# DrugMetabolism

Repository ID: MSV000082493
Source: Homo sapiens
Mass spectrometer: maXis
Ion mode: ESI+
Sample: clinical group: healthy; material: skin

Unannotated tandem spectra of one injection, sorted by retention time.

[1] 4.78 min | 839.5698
#	m/e	Abundance
1	839.570	999
2	837.549	6
3	836.613	7
4	835.620	18

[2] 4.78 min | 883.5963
#	m/e	Abundance
1	883.596	999
2	880.651	9
3	879.647	17

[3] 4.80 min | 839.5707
#	m/e	Abundance
1	839.570	999
2	837.551	5
3	836.617	7
4	835.616	12

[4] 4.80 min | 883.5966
#	m/e	Abundance
1	883.596	999
2	881.646	6
3	880.645	8
4	879.647	16

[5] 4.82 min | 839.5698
#	m/e	Abundance
1	839.570	999
2	836.616	8
3	835.620	13

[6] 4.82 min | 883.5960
#	m/e	Abundance
1	883.596	999
2	881.590	6
3	880.652	12
4	879.644	14

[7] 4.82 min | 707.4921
#	m/e	Abundance
1	707.492	999
2	704.543	5

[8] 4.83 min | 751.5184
#	m/e	Abundance
1	751.518	999
2	748.567	7

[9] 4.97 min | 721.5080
#	m/e	Abundance
1	721.507	999
2	719.487	19
3	719.413	9
4	718.415	9
5	717.470	5
6	445.229	5
7	423.256	10
8	423.214	5
9	180.987	6
10	177.113	6

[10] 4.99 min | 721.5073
#	m/e	Abundance
1	721.507	999
2	719.510	8
3	719.482	7
4	719.435	18
5	718.559	9
6	717.571	9
7	365.138	7

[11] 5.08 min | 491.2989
#	m/e	Abundance
1	491.298	999
2	489.365	143
3	489.317	143
4	489.245	15
5	488.366	379
6	475.349	15
7	471.335	82
8	470.336	186
9	469.319	16
10	457.335	13
11	448.086	15
12	442.335	16
13	435.359	16
14	425.333	15
15	424.326	37
16	415.317	16
17	413.338	13
18	411.358	16
19	382.296	13
20	286.196	18
21	285.178	14
22	260.163	12
23	255.233	14
24	223.163	19
25	209.119	12
26	204.196	12
27	201.150	13
28	131.067	13

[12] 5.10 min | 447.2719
#	m/e	Abundance
1	447.273	999
2	445.335	183
3	445.299	211
4	445.233	286
5	444.335	681
6	429.346	41
7	429.295	32
8	428.377	27
9	427.322	61
10	411.359	45
11	406.189	25
12	389.170	50
13	369.311	33
14	366.299	24
15	355.217	57
16	321.137	29
17	320.262	30
18	315.095	32
19	285.223	29
20	275.278	39
21	264.168	25
22	225.074	51
23	187.147	39
24	177.110	38
25	163.149	26
26	149.123	30
27	147.113	23
28	121.101	47

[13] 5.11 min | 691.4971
#	m/e	Abundance
1	691.492	999
2	689.972	17
3	689.464	94
4	688.465	77
5	688.380	17
6	687.568	20
7	591.383	19
8	553.249	17
9	507.361	17
10	453.258	36
11	452.273	58
12	451.303	21
13	451.264	116
14	436.525	18
15	419.240	20
16	365.140	15
17	347.258	15
18	295.220	19
19	261.110	28
20	243.121	15
21	205.076	16
22	191.100	16
23	187.148	15
24	171.098	15
25	167.066	15
26	155.098	15
27	133.075	16
28	89.056	18

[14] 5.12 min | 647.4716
#	m/e	Abundance
1	647.465	999
2	645.437	86
3	645.411	92
4	644.426	26
5	644.392	36
6	565.959	17
7	451.233	21
8	439.321	19
9	367.225	19
10	355.235	18
11	337.105	156
12	319.154	17
13	311.299	40
14	286.312	17
15	283.263	24
16	247.160	17
17	233.155	18
18	221.118	24
19	217.102	50
20	210.140	16
21	191.188	16
22	177.101	18
23	175.113	18
24	166.087	17
25	149.055	30
26	133.084	39
27	105.056	16
28	89.053	58

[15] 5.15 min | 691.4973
#	m/e	Abundance
1	691.497	999
2	689.479	30
3	689.425	40
4	688.667	10
5	688.551	14
6	688.472	58
7	688.409	24
8	687.473	21
9	629.370	9
10	578.380	12
11	522.328	9
12	511.425	14
13	510.417	48
14	507.346	10
15	487.301	9
16	480.400	11
17	460.240	9
18	451.260	15
19	375.254	10
20	365.261	9
21	365.155	10
22	311.298	9
23	227.122	12
24	215.177	9
25	177.115	16
26	177.088	10
27	143.038	9
28	124.076	10

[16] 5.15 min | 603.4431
#	m/e	Abundance
1	603.441	999
2	601.426	40
3	601.380	38
4	601.240	11
5	600.415	28
6	587.424	8
7	574.294	7
8	569.421	11
9	499.350	8
10	499.206	8
11	409.351	8
12	366.141	19
13	365.137	33
14	325.292	10
15	311.280	8
16	308.100	9
17	307.150	16
18	293.160	9
19	284.261	8
20	283.253	10
21	221.140	15
22	210.118	8
23	177.113	9
24	169.045	8
25	163.106	7
26	163.072	8
27	139.108	8
28	131.074	8

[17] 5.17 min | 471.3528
#	m/e	Abundance
1	469.852	47
2	469.329	250
3	468.302	45
4	455.348	118
5	454.338	401
6	453.334	999
7	434.332	42
8	433.368	61
9	425.335	144
10	413.201	44
11	389.264	42
12	384.325	71
13	383.329	189
14	367.298	51
15	333.283	44
16	315.155	76
17	287.181	49
18	287.029	47
19	283.222	60
20	261.183	42
21	261.107	55
22	189.163	47
23	189.110	118
24	187.152	74
25	175.139	42
26	171.101	44
27	117.068	49
28	95.080	44

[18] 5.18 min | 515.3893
#	m/e	Abundance
1	515.391	999
2	513.372	54
3	512.357	7
4	508.435	7
5	495.359	6
6	494.396	6
7	466.318	8
8	441.314	12
9	437.261	6
10	411.276	6
11	362.239	6
12	355.282	9
13	315.233	8
14	287.156	6
15	273.046	7
16	271.111	7
17	245.152	6
18	243.148	7
19	239.200	6
20	237.055	6
21	211.093	7
22	201.073	8
23	183.101	6
24	176.977	6
25	173.078	6
26	129.083	6
27	99.074	6
28	85.094	8

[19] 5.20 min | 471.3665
#	m/e	Abundance
1	471.364	999
2	469.339	38
3	468.359	5
4	455.331	12
5	454.349	29
6	453.340	36
7	452.371	7
8	451.377	9
9	435.330	6
10	425.339	6
11	409.305	10
12	407.338	5
13	392.358	5
14	371.207	6
15	357.278	6
16	291.262	9
17	245.134	10
18	239.032	6
19	233.155	5
20	230.136	6
21	227.176	6
22	227.126	12
23	185.014	6
24	177.110	8
25	165.087	7
26	122.059	11
27	109.096	10
28	83.080	6

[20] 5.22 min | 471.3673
#	m/e	Abundance
1	471.364	999
2	469.347	13
3	469.300	8
4	468.863	7
5	468.311	7
6	456.369	8
7	455.338	23
8	453.338	7
9	438.337	7
10	437.338	27
11	372.974	10
12	327.291	9
13	316.141	9
14	300.169	6
15	285.239	13
16	237.172	10
17	227.118	12
18	225.137	9
19	221.183	8
20	219.171	9
21	213.159	6
22	203.016	9
23	185.007	8
24	177.108	9
25	173.133	6
26	169.085	8
27	161.124	8
28	95.072	6

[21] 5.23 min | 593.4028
#	m/e	Abundance
1	593.403	605
2	591.419	85
3	590.434	30
4	430.376	20
5	429.373	73
6	413.368	23
7	412.367	250
8	411.362	999
9	394.357	23
10	393.349	40
11	379.334	23

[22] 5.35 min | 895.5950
#	m/e	Abundance
1	895.593	999
2	894.035	201
3	893.572	169
4	893.301	42
5	893.072	91
6	892.961	37
7	892.777	43
8	892.578	66
9	892.055	24
10	891.807	28
11	891.593	86
12	890.943	24
13	876.774	25
14	698.751	32
15	629.440	25
16	601.311	30
17	546.282	31
18	545.303	23
19	451.316	28
20	435.289	25
21	433.886	26
22	431.358	30
23	425.348	28
24	425.285	24
25	369.314	28
26	336.283	26
27	328.323	31
28	133.080	77

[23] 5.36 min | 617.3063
#	m/e	Abundance
1	617.305	999
2	615.419	170
3	614.477	29
4	614.424	84
5	613.437	38
6	579.432	34
7	562.255	31
8	561.283	30
9	558.007	44
10	540.003	89
11	515.236	26
12	487.167	28
13	477.985	66
14	475.994	38
15	455.996	26
16	427.367	24
17	415.972	84
18	351.144	31
19	317.172	72
20	315.094	135
21	290.923	24
22	285.950	37
23	275.278	24
24	269.134	85
25	257.187	26
26	247.932	34
27	212.133	24
28	117.085	39

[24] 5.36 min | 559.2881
#	m/e	Abundance
1	559.290	999
2	557.444	67
3	557.376	137
4	557.341	107
5	539.393	59
6	534.263	32
7	485.251	34
8	439.342	51
9	425.313	30
10	381.289	32
11	339.147	32
12	315.296	31
13	284.179	30
14	283.256	39
15	275.120	28
16	261.145	32
17	259.133	37
18	204.143	53
19	195.098	28
20	193.086	37
21	186.119	29
22	177.110	60
23	149.054	29
24	145.106	30
25	125.093	28
26	115.070	99
27	108.080	30
28	79.057	28

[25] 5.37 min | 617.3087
#	m/e	Abundance
1	617.306	999
2	615.437	169
3	615.337	37
4	614.490	26
5	614.433	112
6	613.426	31
7	561.242	33
8	558.015	70
9	543.234	31
10	539.996	86
11	479.420	33
12	477.990	40
13	475.995	46
14	455.995	61
15	413.990	30
16	409.348	26
17	393.971	33
18	390.171	44
19	389.181	65
20	351.964	35
21	331.959	41
22	315.100	70
23	290.021	29
24	285.944	27
25	269.135	88
26	245.935	26
27	203.095	27
28	203.013	29

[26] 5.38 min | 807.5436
#	m/e	Abundance
1	807.543	999
2	806.015	48
3	805.517	275
4	805.017	514
5	804.513	538
6	803.540	102
7	803.455	76
8	790.607	35
9	763.807	32
10	501.378	46
11	495.324	31
12	481.334	44
13	477.333	43
14	463.355	32
15	463.190	32
16	462.315	48
17	457.316	39
18	425.344	34
19	407.323	31
20	365.138	40
21	347.252	46
22	337.106	39
23	283.246	31
24	193.138	35
25	189.131	31
26	184.072	42
27	149.085	31
28	146.089	29

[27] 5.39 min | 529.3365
#	m/e	Abundance
1	527.392	200
2	527.329	167
3	526.377	163
4	509.400	68
5	455.267	109
6	453.255	77
7	425.260	78
8	382.192	159
9	381.194	484
10	325.130	575
11	307.119	105
12	295.114	60
13	281.137	93
14	279.124	104
15	269.065	349
16	252.059	109
17	251.054	999
18	224.065	71
19	223.058	306
20	207.064	176
21	205.039	74
22	195.124	61
23	195.062	191
24	179.067	150
25	177.050	205
26	169.048	75
27	159.079	63
28	133.084	67

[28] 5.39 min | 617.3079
#	m/e	Abundance
1	617.303	999
2	615.429	265
3	615.414	236
4	614.487	128
5	614.408	73
6	613.918	89
7	613.416	89
8	597.374	77
9	558.019	118
10	540.008	292
11	535.312	92
12	495.285	81
13	479.396	158
14	477.997	103
15	427.352	102
16	425.378	69
17	415.969	74
18	413.978	150
19	411.353	69
20	393.977	73
21	349.965	86
22	336.943	73
23	317.163	86
24	315.099	202
25	305.172	69
26	292.918	77
27	270.001	69
28	248.914	107

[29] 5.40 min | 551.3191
#	m/e	Abundance
1	551.318	999
2	549.437	13
3	549.376	40
4	549.359	36
5	549.302	109
6	548.393	15
7	548.200	7
8	548.057	14
9	513.391	7
10	495.259	7
11	478.253	13
12	477.244	25
13	475.992	6
14	452.264	13
15	451.258	12
16	449.253	8
17	413.325	7
18	328.325	7
19	313.294	6
20	283.277	10
21	282.148	7
22	279.193	6
23	265.058	7
24	263.127	7
25	249.153	7
26	213.072	8
27	163.076	7
28	133.090	6

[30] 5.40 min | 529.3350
#	m/e	Abundance
1	527.387	348
2	527.337	312
3	526.382	153
4	525.997	88
5	509.402	203
6	508.398	358
7	456.261	114
8	425.249	98
9	381.188	470
10	326.134	138
11	325.127	713
12	323.188	76
13	307.117	298
14	297.129	193
15	295.293	76
16	279.123	284
17	269.066	441
18	252.123	81
19	252.054	112
20	251.054	999
21	241.073	181
22	233.168	76
23	226.111	79
24	223.056	400
25	205.047	217
26	179.066	86
27	177.107	76
28	177.050	112

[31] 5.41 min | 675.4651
#	m/e	Abundance
1	675.464	999
2	673.943	24
3	673.466	101
4	672.939	99
5	672.596	20
6	672.443	124
7	671.467	39
8	653.428	15
9	628.520	15
10	563.758	20
11	537.287	22
12	511.612	16
13	483.372	15
14	411.336	20
15	394.314	14
16	383.193	15
17	366.139	39
18	365.138	69
19	337.103	31
20	311.296	40
21	286.216	16
22	284.265	30
23	283.267	35
24	221.115	20
25	197.110	23
26	133.081	37
27	129.049	19
28	99.073	16

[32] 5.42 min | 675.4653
#	m/e	Abundance
1	675.465	999
2	673.955	32
3	673.760	22
4	673.510	83
5	673.442	195
6	672.938	176
7	672.433	319
8	640.411	20
9	545.225	20
10	485.337	23
11	438.791	22
12	427.355	19
13	380.253	21
14	375.170	20
15	365.134	75
16	337.107	49
17	311.299	31
18	309.270	19
19	267.195	19
20	252.130	19
21	221.160	21
22	221.134	40
23	155.097	20
24	149.056	34
25	143.069	20
26	135.086	21
27	133.078	21
28	89.056	27

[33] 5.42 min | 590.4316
#	m/e	Abundance
1	588.420	404
2	587.410	999
3	573.438	67
4	463.192	62
5	411.366	95
6	355.080	67
7	319.222	74
8	295.233	97
9	291.214	80
10	277.215	79
11	251.057	119
12	233.178	105
13	215.159	60
14	211.201	99
15	209.063	58
16	204.151	207
17	195.147	117
18	175.130	249
19	166.124	174
20	163.066	97
21	163.042	82
22	157.120	63
23	138.106	63
24	137.103	398
25	133.088	60
26	117.086	601
27	115.070	62
28	108.081	351

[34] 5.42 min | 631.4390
#	m/e	Abundance
1	631.438	999
2	629.450	93
3	629.421	67
4	629.368	18
5	628.910	17
6	628.449	46
7	628.412	67
8	611.406	14
9	604.889	11
10	546.408	22
11	538.144	13
12	532.318	12
13	505.330	12
14	492.785	11
15	441.305	11
16	429.368	13
17	425.337	14
18	335.214	12
19	284.263	12
20	215.150	12
21	150.097	14
22	137.093	11
23	135.076	15
24	134.080	12
25	117.087	11
26	108.080	13
27	89.058	14
28	85.058	13

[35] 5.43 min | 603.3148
#	m/e	Abundance
1	603.315	999
2	601.460	12
3	601.397	16
4	601.315	38
5	601.267	12
6	600.426	16
7	524.417	19
8	523.425	43
9	499.352	8
10	484.371	17
11	447.299	14
12	389.246	8
13	302.212	10
14	283.171	10
15	273.182	8
16	247.129	9
17	244.164	9
18	227.163	16
19	221.135	11
20	215.143	26
21	205.081	10
22	199.131	8
23	186.121	25
24	185.116	11
25	177.115	10
26	157.100	12
27	133.083	11
28	117.086	15

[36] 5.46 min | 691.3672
#	m/e	Abundance
1	691.367	999
2	689.780	5
3	689.487	23
4	689.426	11
5	689.356	9
6	689.315	7
7	688.473	13
8	687.509	5
9	661.961	5
10	611.469	14
11	590.426	8
12	589.424	5
13	572.418	10
14	571.411	25
15	393.259	5
16	392.210	5
17	337.101	5
18	240.088	6
19	166.086	7
20	133.084	8
21	89.056	19

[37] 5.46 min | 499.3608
#	m/e	Abundance
1	499.360	999
2	497.366	53
3	497.276	52
4	496.423	9
5	496.394	12
6	496.341	21
7	483.342	11
8	481.370	8
9	479.383	7
10	463.334	6
11	461.326	7
12	458.334	6
13	455.352	11
14	453.318	8
15	442.145	6
16	437.337	9
17	423.001	5
18	407.331	7
19	337.315	5
20	314.282	5
21	313.267	8
22	245.136	10
23	241.133	7
24	205.162	6
25	171.091	8
26	145.086	5
27	129.120	7
28	123.076	8

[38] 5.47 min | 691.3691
#	m/e	Abundance
1	691.367	999
2	689.487	26
3	688.505	18
4	688.427	9
5	687.495	28
6	687.411	8
7	630.241	6
8	612.476	7
9	611.471	9
10	590.429	6
11	589.759	7
12	589.424	8
13	572.424	10
14	571.420	24
15	520.833	7
16	487.266	6
17	445.232	7
18	372.233	6
19	321.245	6
20	310.306	8
21	309.282	11
22	301.216	6
23	293.212	6
24	285.274	6
25	277.208	6
26	261.108	14
27	239.083	7
28	133.080	8

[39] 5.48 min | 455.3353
#	m/e	Abundance
1	455.337	999
2	453.343	124
3	452.323	25
4	440.375	20
5	439.346	21
6	438.346	85
7	437.342	171
8	435.344	15
9	395.347	15
10	387.279	14
11	367.340	15
12	313.259	17
13	275.131	16
14	249.174	15
15	245.237	21
16	239.160	16
17	235.139	17
18	225.086	13
19	207.136	13
20	203.176	26
21	189.164	17
22	187.147	18
23	183.100	15
24	181.077	15
25	179.103	15
26	175.143	29
27	123.113	35
28	95.080	25

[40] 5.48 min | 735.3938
#	m/e	Abundance
1	735.393	999
2	733.785	14
3	733.529	18
4	733.485	26
5	732.530	45
6	732.483	12
7	731.953	13
8	731.618	11
9	731.528	48
10	714.463	12
11	655.495	14
12	635.467	16
13	634.457	18
14	633.462	10
15	616.449	26
16	615.444	35
17	437.243	9
18	395.294	8
19	337.105	12
20	309.276	19
21	284.334	9
22	261.107	18
23	241.194	7
24	235.091	9
25	215.140	9
26	180.090	7
27	171.065	7
28	85.097	7

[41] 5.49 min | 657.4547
#	m/e	Abundance
1	657.455	999
2	655.438	34
3	655.386	16
4	654.601	11
5	654.422	19
6	653.938	13
7	641.441	8
8	639.470	8
9	636.507	9
10	597.409	10
11	582.326	7
12	564.379	9
13	517.185	7
14	467.308	7
15	447.301	9
16	438.781	7
17	395.161	9
18	331.200	11
19	313.273	10
20	289.183	8
21	254.133	7
22	247.827	8
23	247.200	7
24	242.066	7
25	213.108	8
26	166.124	7
27	148.098	6
28	99.076	9

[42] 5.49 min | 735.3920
#	m/e	Abundance
1	735.392	999
2	733.512	25
3	733.451	17
4	732.525	43
5	732.466	13
6	731.529	47
7	731.454	16
8	715.480	6
9	656.489	10
10	655.510	11
11	633.455	9
12	615.447	26
13	593.339	6
14	546.317	8
15	540.364	7
16	488.559	7
17	465.303	9
18	337.105	19
19	309.278	13
20	293.211	7
21	292.208	8
22	261.112	8
23	235.098	9
24	207.207	6
25	183.140	7
26	175.125	7
27	144.072	6
28	127.132	6

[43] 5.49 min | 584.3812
#	m/e	Abundance
1	584.382	999
2	582.458	49
3	582.392	28
4	582.341	20
5	581.905	32
6	581.447	41
7	581.392	65
8	581.319	19
9	573.894	23
10	563.465	23
11	551.871	23
12	545.342	25
13	502.381	49
14	501.377	185
15	377.217	20
16	269.238	21
17	254.144	33
18	235.132	17
19	232.127	21
20	221.134	25
21	210.120	26
22	199.125	23
23	175.134	18
24	133.084	71
25	115.077	18
26	90.058	26
27	89.053	46
28	87.038	26

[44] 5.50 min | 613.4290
#	m/e	Abundance
1	613.430	999
2	611.909	10
3	611.409	51
4	611.357	7
5	610.551	7
6	610.506	6
7	610.455	10
8	610.406	8
9	610.328	10
10	589.252	6
11	570.365	6
12	539.384	9
13	537.388	7
14	480.260	6
15	439.264	6
16	427.360	6
17	426.302	7
18	355.236	6
19	331.173	6
20	317.168	11
21	313.270	8
22	299.252	6
23	282.270	9
24	253.157	6
25	227.162	7
26	221.163	6
27	207.121	6
28	167.103	8

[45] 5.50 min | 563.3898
#	m/e	Abundance
1	563.388	771
2	561.411	218
3	560.422	436
4	551.893	68
5	483.366	234
6	409.256	60
7	313.275	110
8	310.288	73
9	309.278	290
10	299.142	80
11	298.140	426
12	283.265	139
13	267.155	257
14	266.151	123
15	265.253	214
16	265.143	49
17	251.124	357
18	249.142	114
19	247.234	59
20	245.139	96
21	227.128	125
22	208.138	182
23	207.133	999
24	207.098	258
25	189.109	54
26	166.092	54
27	165.085	96
28	124.046	66

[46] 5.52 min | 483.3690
#	m/e	Abundance
1	483.368	382
2	481.352	999

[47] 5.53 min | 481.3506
#	m/e	Abundance
1	481.352	999
2	479.409	8
3	479.316	39
4	478.369	26
5	478.339	31
6	473.342	8
7	464.367	26
8	443.342	9
9	441.236	11
10	425.330	15
11	420.515	8
12	383.266	8
13	365.186	12
14	360.700	13
15	340.286	19
16	339.284	49
17	321.288	8
18	287.141	8
19	239.239	12
20	232.127	10
21	227.125	17
22	209.190	10
23	171.094	15
24	135.077	8
25	133.083	13
26	126.114	8
27	125.091	8
28	97.096	11

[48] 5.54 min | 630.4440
#	m/e	Abundance
1	628.477	164
2	628.418	164
3	627.431	626
4	563.369	166
5	561.354	217
6	505.330	238
7	447.295	267
8	429.288	164
9	426.384	214
10	425.376	373
11	389.252	391
12	313.199	225
13	302.206	177
14	291.217	396
15	273.188	227
16	244.163	716
17	234.178	156
18	233.175	619
19	215.143	999
20	186.122	988
21	177.118	211
22	175.131	962
23	158.123	174
24	157.118	166
25	157.097	476
26	117.087	878
27	99.074	209
28	81.024	280

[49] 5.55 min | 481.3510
#	m/e	Abundance
1	481.353	999
2	479.370	73
3	479.335	79
4	478.340	31
5	465.372	35
6	462.361	22
7	459.099	15
8	447.397	20
9	435.378	15
10	420.250	21
11	415.358	18
12	378.300	15
13	349.299	15
14	339.274	39
15	337.238	20
16	327.297	15
17	302.288	16
18	295.186	15
19	285.173	16
20	259.199	16
21	245.226	18
22	171.104	23
23	155.105	42
24	147.113	23
25	125.095	16
26	125.061	15
27	123.112	20
28	99.079	22

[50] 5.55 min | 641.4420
#	m/e	Abundance
1	641.442	999
2	639.487	48
3	639.436	33
4	638.477	24
5	638.434	19
6	638.368	19
7	625.484	16
8	564.297	16
9	545.361	17
10	487.356	17
11	483.345	27
12	466.382	15
13	439.339	25
14	431.302	18
15	337.102	25
16	311.196	16
17	305.160	18
18	302.207	25
19	259.179	15
20	215.161	16
21	175.132	58
22	151.106	14
23	147.082	17
24	137.109	26
25	117.088	47
26	99.087	14
27	95.079	19
28	87.040	19

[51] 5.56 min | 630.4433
#	m/e	Abundance
1	630.447	268
2	628.458	201
3	627.447	428
4	621.441	294
5	563.370	450
6	505.345	290
7	447.295	354
8	439.361	217
9	425.344	265
10	390.254	211
11	389.254	284
12	381.346	233
13	379.341	188
14	302.208	294
15	291.214	169
16	273.186	424
17	233.171	172
18	227.164	175
19	215.145	970
20	186.122	999
21	185.115	230
22	176.135	175
23	175.130	424
24	157.118	367
25	137.098	179
26	117.088	517
27	115.072	239
28	81.022	326
